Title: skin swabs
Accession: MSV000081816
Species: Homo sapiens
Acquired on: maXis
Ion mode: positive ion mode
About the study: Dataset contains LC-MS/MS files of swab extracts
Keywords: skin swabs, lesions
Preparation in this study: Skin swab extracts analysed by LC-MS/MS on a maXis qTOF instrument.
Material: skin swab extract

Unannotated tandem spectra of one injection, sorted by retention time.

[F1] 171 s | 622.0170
101.061 : 0.18
156.040 : 0.19
217.158 : 0.20
230.127 : 0.19
248.153 : 0.18
265.945 : 0.18
269.937 : 0.33
300.128 : 0.20
309.121 : 0.17
311.941 : 0.21
320.158 : 0.23
336.210 : 0.17
347.102 : 0.22
349.963 : 0.20
356.080 : 0.19
393.974 : 0.39
428.258 : 0.18
442.698 : 0.31
453.741 : 0.19
458.659 : 0.22
540.011 : 0.29
559.031 : 0.21
569.321 : 0.23
571.327 : 0.22
575.353 : 0.24
619.301 : 0.23
619.409 : 1.00
620.415 : 0.46

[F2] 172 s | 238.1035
120.080 : 1.00
166.084 : 0.16
168.112 : 0.05
192.101 : 0.85
193.105 : 0.17
238.107 : 0.44

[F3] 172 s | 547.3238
86.103 : 0.07
89.059 : 0.50
103.039 : 0.14
133.086 : 0.91
134.093 : 0.07
158.113 : 0.07
177.113 : 1.00
177.144 : 0.10
179.125 : 0.07
185.053 : 0.06
221.144 : 0.37
265.161 : 0.13
283.180 : 0.18
295.162 : 0.09
309.195 : 0.06
335.110 : 0.07
353.229 : 0.06
441.284 : 0.11
459.288 : 0.15
485.287 : 0.08
486.269 : 0.09
503.309 : 0.07
504.321 : 0.07
528.297 : 0.07
528.327 : 0.08
529.332 : 0.11
531.266 : 0.10
531.317 : 0.09

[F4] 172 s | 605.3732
126.086 : 0.06
218.138 : 0.23
219.082 : 0.04
262.163 : 0.32
277.135 : 0.05
282.163 : 0.06
306.193 : 0.31
307.194 : 0.10
321.186 : 0.05
335.144 : 0.06
348.971 : 0.05
350.219 : 0.52
351.229 : 0.05
393.190 : 0.04
394.240 : 0.33
395.245 : 0.16
404.033 : 0.05
438.266 : 0.41
439.271 : 0.08
482.253 : 0.05
482.305 : 0.07
484.239 : 0.05
484.307 : 0.05
587.067 : 0.05
587.350 : 0.09
588.360 : 1.00
589.364 : 0.39
590.369 : 0.10

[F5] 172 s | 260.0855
109.102 : 0.12
117.089 : 0.05
133.102 : 0.13
160.063 : 0.17
177.162 : 0.14
195.962 : 0.17
213.119 : 0.26
218.166 : 0.18
225.142 : 0.15
227.166 : 0.11
246.066 : 0.23
260.086 : 1.00

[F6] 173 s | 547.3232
87.041 : 0.08
89.060 : 0.53
131.070 : 0.06
133.086 : 1.00
135.091 : 0.08
175.092 : 0.09
177.112 : 0.68
178.113 : 0.07
199.110 : 0.06
221.142 : 0.30
223.046 : 0.06
265.165 : 0.16
283.185 : 0.13
309.191 : 0.20
327.200 : 0.09
338.216 : 0.06
347.675 : 0.06
354.210 : 0.07
366.239 : 0.06
382.199 : 0.06
397.249 : 0.12
426.271 : 0.07
441.304 : 0.08
459.272 : 0.13
459.292 : 0.11
503.300 : 0.11
505.297 : 0.10
543.303 : 0.06

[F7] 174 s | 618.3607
157.108 : 0.20
159.093 : 0.16
177.100 : 0.12
203.096 : 0.16
246.987 : 0.11
248.149 : 0.15
274.183 : 0.15
276.142 : 0.12
291.189 : 0.12
292.178 : 0.20
319.110 : 0.14
324.171 : 0.13
336.202 : 0.71
367.127 : 0.11
380.178 : 0.15
380.223 : 0.16
381.126 : 0.13
392.171 : 0.11
400.188 : 0.12
407.153 : 0.14
413.188 : 0.11
424.246 : 0.33
490.695 : 0.16
493.328 : 0.12
576.796 : 0.12
588.259 : 0.13
609.064 : 0.11
618.368 : 1.00

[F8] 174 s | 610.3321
116.073 : 0.16
191.126 : 0.13
199.069 : 0.12
201.137 : 0.10
219.138 : 0.09
259.096 : 0.16
262.162 : 0.12
291.068 : 0.06
310.199 : 0.11
331.120 : 0.17
349.115 : 0.14
349.165 : 0.13
351.179 : 0.11
418.195 : 0.17
420.117 : 0.11
435.204 : 0.10
440.182 : 0.08
514.278 : 0.11
528.464 : 0.24
535.253 : 0.17
545.269 : 0.18
563.299 : 0.07
569.320 : 0.16
570.358 : 0.12
598.638 : 0.13
608.307 : 0.16
608.361 : 0.19
610.340 : 1.00

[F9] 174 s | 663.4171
129.102 : 0.13
174.087 : 0.13
185.164 : 0.14
241.065 : 0.16
248.979 : 0.13
254.079 : 0.13
292.179 : 0.41
336.200 : 0.52
356.229 : 0.13
363.161 : 0.15
366.203 : 0.14
380.226 : 0.23
381.223 : 0.15
422.750 : 0.12
424.254 : 0.17
425.269 : 0.17
444.246 : 0.16
519.244 : 0.14
535.899 : 0.13
550.644 : 0.14
587.797 : 0.13
618.367 : 1.00
619.371 : 0.97
620.394 : 0.17
624.799 : 0.17
646.335 : 0.13
650.921 : 0.24
660.700 : 0.16

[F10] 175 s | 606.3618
102.054 : 0.49
103.039 : 0.44
116.033 : 0.51
120.082 : 0.53
131.069 : 0.57
156.079 : 0.56
193.033 : 0.46
216.100 : 0.51
224.109 : 0.72
231.036 : 0.46
236.133 : 0.46
239.157 : 0.55
247.135 : 0.64
261.144 : 0.86
263.140 : 0.54
316.133 : 0.49
327.168 : 0.50
350.223 : 0.74
366.175 : 0.79
375.195 : 0.57
399.025 : 0.55
418.292 : 0.62
479.156 : 0.63
548.536 : 0.67
561.319 : 0.94
579.058 : 0.76
589.361 : 1.00
604.339 : 0.45

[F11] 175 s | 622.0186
93.072 : 0.31
148.061 : 0.33
164.964 : 0.38
175.095 : 0.50
186.955 : 0.33
190.982 : 0.27
205.953 : 0.30
227.929 : 0.27
227.960 : 0.34
228.119 : 0.55
246.980 : 0.37
250.058 : 0.27
286.145 : 0.42
331.960 : 0.38
332.013 : 0.31
360.201 : 0.33
382.211 : 0.29
413.977 : 0.35
437.254 : 0.33
454.198 : 0.42
484.303 : 0.40
525.270 : 0.44
540.002 : 1.00
549.217 : 0.28
605.338 : 0.31
619.350 : 0.58
619.892 : 0.47
620.349 : 0.81

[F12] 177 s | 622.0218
82.035 : 0.56
129.102 : 0.54
161.093 : 0.33
165.101 : 0.40
175.099 : 0.38
234.109 : 0.39
246.919 : 0.36
287.927 : 0.43
294.229 : 0.36
317.058 : 0.34
317.082 : 0.35
337.184 : 0.42
379.174 : 0.34
380.231 : 0.33
437.245 : 0.33
440.246 : 0.53
453.279 : 0.44
466.415 : 0.40
469.291 : 0.39
475.996 : 0.46
480.725 : 0.40
484.221 : 0.33
493.223 : 0.37
558.030 : 0.40
592.143 : 0.48
604.290 : 0.37
608.986 : 0.46
620.357 : 1.00

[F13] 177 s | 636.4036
127.044 : 0.21
131.071 : 0.16
133.091 : 0.38
143.073 : 0.14
177.087 : 0.29
177.110 : 0.20
178.090 : 0.16
178.118 : 0.19
221.139 : 0.17
292.179 : 0.16
353.243 : 0.14
373.149 : 0.17
394.244 : 0.20
395.277 : 0.14
399.171 : 0.13
452.029 : 0.14
580.084 : 0.22
586.334 : 0.17
591.368 : 1.00
592.360 : 0.51
599.208 : 0.18
620.396 : 0.13
621.210 : 0.16
630.047 : 0.18
631.022 : 0.16
633.525 : 0.16
634.277 : 0.15
634.395 : 0.17

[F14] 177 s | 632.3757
86.101 : 0.26
101.060 : 0.21
170.057 : 0.20
177.096 : 0.27
185.119 : 0.19
254.104 : 0.41
262.168 : 0.55
296.051 : 0.18
306.195 : 0.95
309.274 : 0.24
317.167 : 0.18
337.192 : 0.18
350.215 : 1.00
351.220 : 0.38
355.127 : 0.24
394.242 : 0.75
438.274 : 0.40
451.188 : 0.20
465.930 : 0.18
482.299 : 0.38
570.676 : 0.21
591.375 : 0.26
600.371 : 0.23
629.290 : 0.22
629.332 : 0.33
629.742 : 0.34
629.850 : 0.40
630.323 : 0.50

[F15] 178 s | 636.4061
113.107 : 0.10
133.086 : 1.00
175.109 : 0.13
178.118 : 0.14
207.108 : 0.12
216.140 : 0.13
265.164 : 0.21
268.164 : 0.13
311.208 : 0.12
326.171 : 0.16
337.124 : 0.13
352.238 : 0.14
356.931 : 0.11
386.181 : 0.11
407.223 : 0.12
410.240 : 0.10
421.233 : 0.13
507.961 : 0.11
528.348 : 0.11
580.072 : 0.14
591.360 : 0.60
592.364 : 0.35
618.366 : 0.23
622.694 : 0.10
630.126 : 0.20
630.155 : 0.14
633.386 : 0.15
634.718 : 0.20

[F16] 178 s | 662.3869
105.068 : 0.19
155.082 : 0.21
199.182 : 0.24
248.153 : 0.25
251.105 : 0.24
272.131 : 0.18
292.175 : 0.19
336.205 : 0.30
350.238 : 0.23
355.182 : 0.24
380.231 : 0.55
390.188 : 0.21
394.239 : 0.20
421.234 : 0.29
424.248 : 0.35
441.198 : 0.18
464.276 : 0.22
468.278 : 0.29
481.244 : 0.21
486.270 : 0.20
488.079 : 0.25
548.279 : 0.25
601.957 : 0.22
603.387 : 0.20
610.263 : 0.22
616.674 : 0.22
634.400 : 0.27
662.388 : 1.00

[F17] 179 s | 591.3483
133.085 : 1.00
136.081 : 0.17
177.114 : 0.48
179.119 : 0.16
219.130 : 0.14
228.118 : 0.15
228.134 : 0.13
228.850 : 0.14
243.114 : 0.23
251.193 : 0.14
256.128 : 0.19
283.172 : 0.16
320.142 : 0.19
337.133 : 0.17
371.232 : 0.18
382.243 : 0.29
435.226 : 0.19
440.243 : 0.13
483.186 : 0.16
487.291 : 0.15
494.257 : 0.15
498.164 : 0.18
524.593 : 0.23
559.779 : 0.20
567.949 : 0.18
575.301 : 0.26
575.348 : 0.34
588.270 : 0.17

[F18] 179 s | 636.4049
207.065 : 0.50
216.106 : 0.67
245.170 : 0.68
265.131 : 0.82
271.148 : 0.52
300.952 : 0.59
312.717 : 0.45
321.170 : 0.53
338.158 : 0.46
376.020 : 0.79
390.199 : 0.51
390.922 : 0.62
398.722 : 0.57
399.215 : 0.46
404.233 : 0.51
423.673 : 0.53
449.996 : 0.51
456.261 : 0.77
465.272 : 0.49
468.276 : 0.89
507.772 : 0.64
525.949 : 0.71
588.539 : 0.89
591.297 : 0.86
593.362 : 0.51
618.366 : 1.00
633.340 : 0.91
634.713 : 0.94

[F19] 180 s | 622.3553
103.042 : 0.07
177.095 : 0.06
189.954 : 0.07
206.976 : 0.07
215.144 : 0.06
235.122 : 0.06
257.148 : 0.06
259.143 : 0.06
279.136 : 0.10
290.866 : 0.06
298.173 : 0.06
327.208 : 0.06
337.903 : 0.05
351.966 : 0.09
353.248 : 0.06
371.960 : 0.09
372.947 : 0.06
380.186 : 0.05
393.977 : 0.12
415.971 : 0.10
455.986 : 0.09
540.019 : 0.09
558.038 : 0.06
568.138 : 0.05
605.338 : 0.24
606.345 : 0.07
620.540 : 0.08
622.363 : 1.00

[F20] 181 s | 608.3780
89.059 : 0.45
166.085 : 0.43
175.101 : 0.38
221.140 : 0.39
251.072 : 0.51
256.127 : 0.37
282.103 : 0.43
289.150 : 0.38
300.848 : 0.33
335.194 : 0.34
402.226 : 0.47
429.314 : 0.40
450.199 : 0.39
452.350 : 0.30
463.239 : 0.35
471.215 : 0.38
472.685 : 0.54
514.159 : 0.29
520.213 : 0.55
525.088 : 0.43
528.273 : 0.32
566.423 : 1.00
591.363 : 0.54
594.382 : 0.45
605.355 : 0.33
605.554 : 0.87
606.260 : 0.43
606.331 : 0.66

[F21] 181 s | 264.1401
107.089 : 0.29
125.093 : 0.22
139.083 : 0.09
154.093 : 0.10
161.867 : 0.11
171.035 : 0.09
171.102 : 0.28
189.111 : 0.60
190.119 : 0.19
227.126 : 0.92
228.132 : 0.14
238.117 : 0.12
245.136 : 1.00
246.146 : 0.12
247.116 : 0.08

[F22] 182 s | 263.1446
76.078 : 0.07
97.100 : 0.08
125.094 : 0.18
139.107 : 0.04
170.118 : 0.09
171.104 : 0.09
188.129 : 0.11
189.109 : 0.10
206.140 : 1.00
207.142 : 0.09
211.913 : 0.05
227.129 : 0.50
228.129 : 0.04
244.150 : 0.06
245.137 : 0.51
246.152 : 0.05

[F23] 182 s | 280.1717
107.085 : 0.08
125.097 : 0.10
144.090 : 0.07
149.024 : 0.07
153.088 : 0.06
171.100 : 0.40
189.113 : 0.17
216.141 : 0.06
227.128 : 0.47
228.135 : 0.11
242.182 : 0.05
243.915 : 0.05
245.024 : 0.07
245.139 : 1.00
246.142 : 0.11
261.123 : 0.05
263.142 : 0.19
263.199 : 0.07
278.191 : 0.10

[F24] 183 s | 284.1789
90.944 : 0.02
109.064 : 0.02
114.091 : 0.02
172.099 : 0.02
180.149 : 0.01
240.120 : 0.02
265.191 : 0.02
284.182 : 1.00

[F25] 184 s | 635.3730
145.060 : 0.40
195.056 : 0.41
197.094 : 0.62
219.133 : 0.57
229.121 : 0.39
231.043 : 0.34
250.160 : 0.54
251.161 : 0.41
263.949 : 0.45
290.990 : 0.34
294.190 : 0.50
303.192 : 0.35
307.930 : 0.39
382.236 : 0.50
426.272 : 0.54
427.279 : 0.44
434.109 : 0.41
447.138 : 0.35
480.134 : 0.34
514.306 : 0.46
580.270 : 0.38
606.359 : 0.43
619.362 : 1.00
620.328 : 0.33
621.353 : 0.45
629.033 : 0.49
632.735 : 0.68
633.837 : 0.64

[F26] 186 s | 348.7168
89.062 : 0.71
95.082 : 0.22
103.039 : 0.29
107.094 : 0.26
133.085 : 1.00
140.003 : 0.24
155.011 : 0.18
173.136 : 0.22
177.109 : 0.53
188.101 : 0.29
188.128 : 0.33
197.148 : 0.12
198.039 : 0.17
225.088 : 0.31
227.106 : 0.21
249.203 : 0.16
289.140 : 0.24
294.190 : 0.24
301.065 : 0.06
306.908 : 0.16
311.188 : 0.17
312.183 : 0.04
330.186 : 0.19
340.222 : 0.31
347.073 : 0.09
347.162 : 0.25

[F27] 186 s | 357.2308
87.041 : 0.19
89.061 : 0.29
103.044 : 0.17
124.079 : 0.28
131.068 : 0.15
133.086 : 0.89
133.115 : 0.18
138.109 : 0.20
155.093 : 0.21
166.090 : 0.22
167.072 : 0.15
177.110 : 0.58
188.101 : 0.22
189.039 : 0.19
199.132 : 0.24
201.121 : 0.21
221.134 : 0.16
230.037 : 0.20
243.149 : 0.31
245.194 : 0.25
249.103 : 0.23
257.183 : 0.23
296.195 : 0.18
315.210 : 0.22
324.228 : 0.16
340.208 : 1.00
340.715 : 0.16
349.233 : 0.26

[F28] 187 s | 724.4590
89.055 : 0.12
131.071 : 0.11
133.086 : 0.14
133.099 : 0.11
207.134 : 0.11
212.107 : 0.09
219.161 : 0.09
239.058 : 0.08
254.150 : 0.12
272.118 : 0.08
323.189 : 0.09
325.034 : 0.08
326.150 : 0.09
331.186 : 0.11
381.182 : 0.08
424.257 : 0.11
500.063 : 0.08
512.266 : 0.11
528.264 : 0.08
581.344 : 0.10
616.819 : 0.19
663.599 : 0.10
679.418 : 0.16
680.412 : 0.14
704.191 : 0.15
721.238 : 0.10
722.057 : 0.15
724.466 : 1.00

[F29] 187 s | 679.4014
133.087 : 0.85
141.100 : 0.85
161.121 : 0.85
187.869 : 0.58
189.133 : 0.55
195.079 : 0.72
219.124 : 0.95
234.086 : 0.75
239.106 : 0.52
263.058 : 0.72
294.131 : 0.60
309.188 : 0.51
334.192 : 0.72
356.128 : 0.59
382.211 : 0.47
404.718 : 0.80
421.157 : 0.63
433.194 : 0.58
459.713 : 0.72
502.221 : 0.48
605.322 : 0.79
614.605 : 0.87
623.379 : 0.56
643.300 : 1.00
660.377 : 0.48
662.334 : 0.52
663.391 : 0.51
671.293 : 0.48

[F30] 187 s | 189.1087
97.100 : 0.10
98.104 : 0.04
101.097 : 0.12
107.085 : 0.06
125.095 : 0.17
126.102 : 0.03
143.106 : 0.04
153.095 : 0.09
162.052 : 0.06
164.119 : 0.05
167.020 : 0.03
171.101 : 0.54
172.100 : 0.08
189.111 : 1.00

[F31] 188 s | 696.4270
103.042 : 0.53
131.069 : 0.81
155.080 : 0.38
169.132 : 0.35
201.105 : 0.41
209.107 : 0.49
252.090 : 0.43
261.146 : 0.39
265.171 : 0.41
286.105 : 0.31
319.082 : 0.48
341.181 : 0.31
351.183 : 0.39
385.136 : 0.46
399.239 : 0.51
464.185 : 0.32
465.067 : 0.42
481.115 : 0.49
487.097 : 0.49
506.165 : 0.33
531.587 : 0.34
654.450 : 0.37
680.354 : 0.49
681.346 : 0.31
694.304 : 0.66
694.395 : 1.00
694.467 : 0.35
694.844 : 0.42

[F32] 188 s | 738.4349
89.058 : 0.27
103.041 : 0.20
112.081 : 0.21
133.086 : 1.00
177.113 : 0.64
219.126 : 0.18
226.113 : 0.14
294.149 : 0.24
341.082 : 0.14
353.227 : 0.16
363.195 : 0.16
390.129 : 0.14
446.213 : 0.18
460.211 : 0.25
525.202 : 0.16
549.222 : 0.31
603.819 : 0.24
645.207 : 0.14
676.358 : 0.18
677.957 : 0.15
679.393 : 0.15
708.805 : 0.27
723.431 : 0.84
724.453 : 0.15
724.723 : 0.27
736.386 : 0.16
736.611 : 0.19
736.798 : 0.19

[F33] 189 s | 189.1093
97.102 : 0.10
107.086 : 0.04
125.097 : 0.29
135.083 : 0.03
171.102 : 0.75
172.105 : 0.11
189.113 : 1.00

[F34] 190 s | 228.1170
90.967 : 0.73
155.105 : 0.70
171.100 : 0.97
181.118 : 0.24
186.947 : 1.00
187.089 : 0.87
211.129 : 1.00

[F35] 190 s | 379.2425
102.063 : 0.42
103.049 : 0.26
103.077 : 0.32
131.064 : 0.27
133.083 : 0.65
151.092 : 0.27
152.064 : 0.26
163.099 : 0.24
175.096 : 0.32
177.112 : 0.47
199.122 : 0.73
210.115 : 0.25
217.111 : 0.40
221.139 : 0.23
222.140 : 0.29
230.157 : 0.26
239.122 : 0.32
257.136 : 0.20
287.167 : 0.29
320.208 : 0.30
335.151 : 0.43
354.246 : 0.26
362.221 : 1.00
362.727 : 0.33
363.232 : 0.21
369.203 : 0.26
370.728 : 0.21
377.213 : 0.24

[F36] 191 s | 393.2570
113.049 : 0.33
120.044 : 0.40
131.086 : 0.28
177.087 : 0.33
185.023 : 0.25
223.128 : 0.21
235.171 : 0.42
243.082 : 0.40
269.133 : 0.43
302.201 : 0.08
330.995 : 0.07
333.065 : 0.05
335.148 : 0.32
358.120 : 0.45
391.190 : 1.00
391.689 : 0.44

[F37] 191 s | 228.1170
156.107 : 0.10
164.964 : 0.10
165.078 : 0.15
173.127 : 0.19
190.945 : 0.06
228.120 : 1.00

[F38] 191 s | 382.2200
89.061 : 0.98
89.081 : 0.54
103.057 : 0.41
132.105 : 0.48
133.085 : 0.54
134.088 : 0.66
147.065 : 0.34
177.058 : 0.60
177.112 : 1.00
182.976 : 0.29
219.152 : 0.68
220.090 : 0.41
225.080 : 0.42
230.041 : 0.33
254.136 : 0.74
301.145 : 0.53
320.190 : 0.51
321.187 : 0.19
327.165 : 0.32
337.120 : 0.29
339.245 : 0.22
347.306 : 0.18
359.181 : 0.36
373.214 : 0.66
375.730 : 0.44
380.246 : 0.31
380.328 : 0.38

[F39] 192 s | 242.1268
131.965 : 0.05
165.132 : 0.06
168.033 : 0.07
168.059 : 1.00
169.057 : 0.06
170.032 : 0.05
170.053 : 0.12
186.069 : 0.40
187.069 : 0.04
188.064 : 0.05
191.072 : 0.11
198.179 : 0.06
199.085 : 0.05
201.188 : 0.04
206.167 : 0.06
223.127 : 0.06
224.117 : 0.05

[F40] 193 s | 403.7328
89.060 : 0.32
131.072 : 0.08
133.086 : 1.00
134.089 : 0.08
166.083 : 0.09
177.111 : 0.49
188.104 : 0.27
195.123 : 0.12
221.139 : 0.21
232.129 : 0.14
261.141 : 0.07
265.162 : 0.14
271.133 : 0.11
305.150 : 0.08
320.681 : 0.07
338.083 : 0.09
340.210 : 0.08
340.707 : 0.11
343.057 : 0.08
351.205 : 0.12
381.196 : 0.08
383.196 : 0.08
384.237 : 0.24
385.248 : 0.09
392.767 : 0.13
393.753 : 0.09
395.224 : 0.50
395.729 : 0.14

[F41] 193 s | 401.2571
89.063 : 0.22
103.039 : 0.28
133.086 : 1.00
148.103 : 0.13
166.087 : 0.17
177.112 : 0.35
203.131 : 0.13
221.137 : 0.12
228.117 : 0.11
231.082 : 0.11
232.131 : 0.11
233.127 : 0.13
234.118 : 0.12
235.122 : 0.10
243.152 : 0.12
254.146 : 0.11
276.148 : 0.18
309.206 : 0.12
319.102 : 0.11
347.181 : 0.11
349.182 : 0.14
383.262 : 0.25
384.229 : 0.47
384.730 : 0.24
386.735 : 0.17
392.747 : 0.17
393.255 : 0.13
395.223 : 0.15

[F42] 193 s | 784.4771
89.062 : 0.51
117.090 : 0.23
133.086 : 1.00
177.114 : 0.57
219.120 : 0.21
237.152 : 0.22
252.133 : 0.33
321.027 : 0.21
326.187 : 0.32
334.130 : 0.30
351.038 : 0.24
351.181 : 0.26
368.797 : 0.19
369.190 : 0.21
371.144 : 0.17
394.088 : 0.19
412.159 : 0.19
414.007 : 0.26
425.188 : 0.18
431.015 : 0.23
507.045 : 0.18
526.292 : 0.24
614.309 : 0.21
615.212 : 0.27
686.640 : 0.22
767.461 : 0.69
769.536 : 0.20
770.465 : 0.18

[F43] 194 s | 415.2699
133.086 : 1.00
135.116 : 0.52
136.106 : 0.40
140.069 : 0.63
153.054 : 0.59
175.099 : 0.46
193.061 : 0.28
199.159 : 0.36
207.135 : 0.29
222.151 : 0.31
228.112 : 0.52
229.125 : 0.49
230.055 : 0.34
277.089 : 0.40
307.139 : 0.33
307.183 : 0.47
325.178 : 0.30
351.036 : 0.41
351.270 : 0.39
353.201 : 0.43
369.225 : 0.36
379.999 : 0.28
393.135 : 0.37
397.251 : 0.38
398.119 : 0.29
413.183 : 0.27
413.202 : 0.38
413.691 : 0.92

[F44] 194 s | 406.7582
89.059 : 0.13
133.086 : 0.29
177.117 : 0.14
188.107 : 0.12
221.117 : 0.11
227.132 : 0.12
235.119 : 0.06
266.129 : 0.08
269.142 : 0.11
270.089 : 0.09
272.159 : 0.12
282.115 : 0.13
284.181 : 0.11
290.002 : 0.09
305.141 : 0.07
309.194 : 0.08
328.198 : 0.12
339.210 : 0.06
341.949 : 0.11
344.210 : 0.09
369.929 : 0.07
387.196 : 0.08
397.232 : 0.10
404.300 : 0.05
405.107 : 0.05
405.186 : 0.08
405.247 : 1.00

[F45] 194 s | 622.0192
177.108 : 0.66
188.131 : 0.42
217.094 : 0.49
219.081 : 0.49
227.924 : 0.57
232.131 : 0.39
232.921 : 0.39
247.128 : 0.60
249.905 : 0.43
251.079 : 0.42
269.941 : 0.59
274.106 : 0.51
283.222 : 0.50
325.112 : 0.50
344.132 : 0.74
358.081 : 0.55
373.956 : 0.57
393.972 : 1.00
434.974 : 0.44
477.763 : 0.46
478.978 : 0.41
493.219 : 0.63
526.291 : 0.49
540.005 : 0.58
558.015 : 0.89
575.296 : 0.38
619.741 : 0.63
619.975 : 0.47

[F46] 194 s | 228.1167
103.039 : 0.67
109.102 : 0.85
115.970 : 0.63
121.098 : 0.93
145.927 : 1.00
155.106 : 0.77
183.099 : 0.86
186.994 : 0.77
192.222 : 0.86
193.122 : 0.87
212.165 : 0.69

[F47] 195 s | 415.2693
89.061 : 0.89
107.084 : 0.12
133.086 : 1.00
135.090 : 0.15
152.107 : 0.20
165.088 : 0.14
177.113 : 0.62
199.122 : 0.30
219.121 : 0.11
221.152 : 0.18
222.145 : 0.13
228.116 : 0.21
232.136 : 0.15
243.159 : 0.33
265.162 : 0.13
279.162 : 0.13
309.189 : 0.14
351.205 : 0.14
353.204 : 0.13
362.235 : 0.12
377.243 : 0.11
397.238 : 0.14
398.247 : 0.17
406.249 : 0.27
406.763 : 0.15
412.933 : 0.12
413.202 : 0.37
413.705 : 0.12

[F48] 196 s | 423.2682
89.060 : 0.55
114.088 : 0.10
133.086 : 1.00
144.077 : 0.09
155.100 : 0.07
166.092 : 0.10
176.098 : 0.10
177.113 : 0.51
178.115 : 0.10
188.103 : 0.09
199.126 : 0.18
217.104 : 0.07
221.142 : 0.16
230.146 : 0.17
232.131 : 0.24
243.161 : 0.16
254.139 : 0.07
261.113 : 0.07
265.160 : 0.08
295.690 : 0.07
299.127 : 0.07
362.221 : 0.08
406.247 : 0.35
406.756 : 0.29
414.762 : 0.50
415.263 : 0.14
417.242 : 0.46
421.198 : 0.07

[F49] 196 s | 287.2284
184.169 : 1.00
185.174 : 0.12

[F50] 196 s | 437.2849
87.042 : 0.87
89.060 : 0.87
131.067 : 0.98
133.089 : 0.58
134.097 : 0.78
177.111 : 1.00
211.110 : 0.49
213.066 : 0.41
221.138 : 0.86
265.164 : 0.40
267.173 : 0.47
283.106 : 0.51
290.116 : 0.63
292.091 : 0.87
319.124 : 0.29
397.240 : 0.39
399.178 : 0.52
419.135 : 0.32
419.257 : 0.46
428.775 : 0.68
435.236 : 0.95

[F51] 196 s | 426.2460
89.061 : 0.65
90.059 : 0.23
101.062 : 0.23
117.094 : 0.20
133.087 : 0.82
144.074 : 0.36
150.135 : 0.18
173.098 : 0.16
175.108 : 0.18
177.111 : 0.51
188.108 : 0.19
199.124 : 0.24
205.096 : 0.18
210.117 : 0.21
233.146 : 0.24
240.115 : 0.20
254.138 : 0.23
261.140 : 0.18
265.167 : 0.15
293.149 : 0.17
372.168 : 0.18
407.251 : 0.16
415.259 : 0.29
417.240 : 1.00
417.737 : 0.33
418.253 : 0.17
418.748 : 0.17
426.242 : 0.28
